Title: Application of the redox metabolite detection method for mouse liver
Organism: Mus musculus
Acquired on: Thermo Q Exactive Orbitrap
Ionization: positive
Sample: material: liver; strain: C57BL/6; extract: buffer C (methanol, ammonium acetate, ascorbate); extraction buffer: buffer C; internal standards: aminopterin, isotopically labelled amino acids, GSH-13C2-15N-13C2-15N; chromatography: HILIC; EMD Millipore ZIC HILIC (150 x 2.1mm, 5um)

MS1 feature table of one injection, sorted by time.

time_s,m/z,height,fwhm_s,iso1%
873,220.178,3.1e4,14,-
874,881.493,7.6e4,33,-
874,755.755,6.7e4,20,-
874,835.151,4.4e4,18,-
874,186.185,2.5e4,27,-
876,793.544,7.9e4,14,-
876,714.559,3.4e4,9,-
876,221.111,3.2e4,97,-
876,241.154,2.6e4,17,-
876,304.937,2.5e4,63,-
876,153.132,2.2e4,42,-
876,115.075,2.2e4,30,-
877,933.405,1.0e5,6,-
877,255.097,6.1e4,42,-
877,721.357,4.0e4,17,-
877,492.404,3.0e4,148,-
877,131.162,3.0e4,198,-
879,319.150,4.1e4,21,-
879,132.077,2.8e4,14,-
880,835.204,6.9e4,9,-
882,836.414,3.8e4,18,-
882,348.070,3.1e4,73,-
882,178.123,3.0e4,309,-
882,545.460,2.8e4,101,-
883,218.186,4.0e4,80,-
883,881.328,3.9e4,14,-
883,186.912,2.7e4,81,-
883,238.898,2.6e4,57,-
883,177.112,2.4e4,15,-
885,175.119,2.6e5,26,-
885,793.440,2.6e4,11,-
885,240.142,2.5e4,11,-
885,109.101,2.3e4,35,-
886,225.196,2.4e4,32,-
888,532.384,3.4e4,156,-
888,464.144,2.4e4,15,-
889,185.127,1.7e5,24,-
889,714.808,6.5e4,15,-
889,835.363,4.0e4,12,-
889,124.059,3.7e4,114,-
889,198.113,2.3e4,20,-
889,122.097,2.2e4,26,-
891,211.952,2.6e4,26,-
892,881.771,4.5e4,12,-
892,150.027,3.2e4,211,-
892,197.009,3.1e4,38,-
892,476.394,2.7e4,27,-
892,488.358,2.6e4,59,-
892,127.112,2.6e4,62,-
892,197.154,2.4e4,29,-
894,82.014,3.6e4,283,-
895,758.220,4.5e4,105,-
895,217.107,2.9e4,151,-
895,239.932,2.8e4,65,-
897,933.286,6.9e4,14,-
897,220.133,2.4e4,15,-
898,357.283,3.4e4,35,-
900,759.220,3.2e4,48,-
900,195.975,2.7e4,127,-
900,186.185,2.6e4,32,-
900,322.295,2.5e4,66,-
901,139.018,1.6e5,9,-
901,170.926,2.5e4,39,-
901,260.912,2.3e4,15,-
903,136.950,1.4e5,426,-
903,881.659,3.5e4,14,-
903,168.138,2.7e4,41,-
903,212.986,2.2e4,24,-
904,933.406,4.1e4,9,-
904,154.134,2.5e4,33,-
904,147.077,2.3e4,11,-
906,280.105,2.6e4,20,-
906,140.959,2.4e4,38,-
906,172.097,2.3e4,32,-
907,203.956,4.9e4,146,-
909,139.018,1.6e5,11,-
910,211.169,2.6e4,68,-
910,100.024,2.5e4,15,-
910,123.081,2.4e4,33,-
912,224.084,2.6e4,23,-
913,236.897,5.1e4,190,-
913,793.594,4.4e4,12,-
913,274.910,4.0e4,137,-
913,252.163,3.7e4,18,-
913,685.202,2.6e4,113,-
913,350.326,2.4e4,27,-
915,280.105,2.9e4,41,-
915,489.398,2.6e4,17,-
915,476.394,2.5e4,20,-
916,223.096,2.5e4,39,-
918,140.107,2.5e4,11,-
919,74.098,3.0e4,15,-
919,237.170,2.8e4,78,-
921,139.018,1.6e5,20,-
921,189.135,8.0e4,27,-
921,180.045,3.2e4,223,-
922,319.150,1.1e5,6,-
922,156.991,3.6e4,211,-
922,438.379,3.1e4,62,-
922,200.201,2.7e4,14,-
922,327.078,2.5e4,66,-
922,445.120,2.5e4,29,-
922,220.920,2.4e4,56,-
924,226.937,3.2e4,115,-
924,197.009,3.0e4,48,-
925,90.055,2.4e4,15,-
925,881.387,2.3e4,14,-
927,218.896,3.0e4,148,-
927,100.024,2.6e4,41,-
928,218.984,2.6e4,26,-
928,115.075,2.3e4,101,-
930,280.162,3.6e4,167,-
930,226.097,3.2e4,211,-
930,225.196,2.5e4,27,-
930,196.967,2.3e4,23,-
931,314.146,2.7e4,17,-
931,214.180,2.5e4,127,-
933,131.086,2.6e4,30,-
933,132.102,2.6e4,59,-
933,168.138,2.5e4,60,-
934,120.972,4.1e4,186,-
934,620.435,3.1e4,106,-
934,246.181,2.3e4,9,-
936,170.925,2.4e4,107,-
937,342.139,2.1e5,9,11
937,162.113,1.3e5,11,-
937,327.116,7.5e4,11,-
937,132.077,6.4e4,11,-
937,364.121,6.1e4,18,-
937,309.129,5.3e4,14,-
937,258.110,4.6e4,26,-
937,323.145,4.4e4,11,-
937,348.070,3.3e4,26,-
937,211.952,2.8e4,95,-
937,148.061,2.6e4,104,-
937,350.326,2.6e4,8,-
939,319.150,9.9e4,9,-
939,141.066,2.8e4,53,-
940,185.154,3.6e4,106,-
940,220.133,2.4e4,139,-
942,188.129,2.5e4,56,-
942,197.154,2.4e4,112,-
944,139.018,1.5e5,11,-
944,244.191,2.7e4,152,-
947,212.986,2.4e4,27,-
947,173.154,2.4e4,33,-
947,157.029,2.3e4,36,-
948,122.006,4.4e4,244,-
948,311.945,3.2e4,69,-
948,448.290,3.1e4,175,-
948,154.086,3.1e4,118,-
948,488.358,2.8e4,23,-
948,125.038,2.7e4,29,-
948,171.960,2.5e4,74,-
950,116.053,2.4e4,18,-
953,166.086,2.4e4,33,-
953,153.132,2.3e4,38,-
953,664.462,2.2e4,24,-
954,231.159,2.5e4,30,-
957,304.937,2.5e4,42,-
957,218.984,2.4e4,42,-
959,139.018,1.6e5,15,-
959,141.051,6.6e4,106,-
960,191.128,2.5e4,97,-
962,759.220,2.7e4,26,-
962,220.178,2.5e4,75,-
963,438.379,2.8e4,56,-
963,239.128,2.8e4,86,-
963,173.165,2.5e4,103,-
965,139.123,2.4e5,83,-
965,117.139,3.1e4,107,-
965,197.009,3.0e4,80,-
965,403.305,2.3e4,24,-
966,557.246,2.5e4,41,-
966,181.122,2.5e4,41,-
968,153.132,2.3e4,35,-
969,98.984,5.0e4,119,-
969,215.164,2.4e4,12,-
971,190.050,3.4e4,246,-
971,173.117,2.3e4,71,-
971,251.047,2.3e4,12,-
971,125.038,2.3e4,17,-
971,251.070,2.3e4,11,-
972,139.018,1.5e5,14,-
977,223.096,2.5e4,68,-
977,380.241,2.3e4,29,-
978,132.077,5.7e4,8,-
978,305.134,4.0e4,12,-
978,137.046,3.1e4,15,-
980,319.150,1.9e5,6,-
980,342.139,1.8e5,8,-
980,162.113,1.2e5,8,-
980,204.123,1.0e5,8,-
980,364.121,6.5e4,9,-
980,323.145,6.3e4,12,-
980,327.116,6.0e4,15,-
980,208.118,4.6e4,17,-
980,258.110,4.6e4,9,-
980,147.077,4.4e4,8,-
980,348.070,3.1e4,50,-
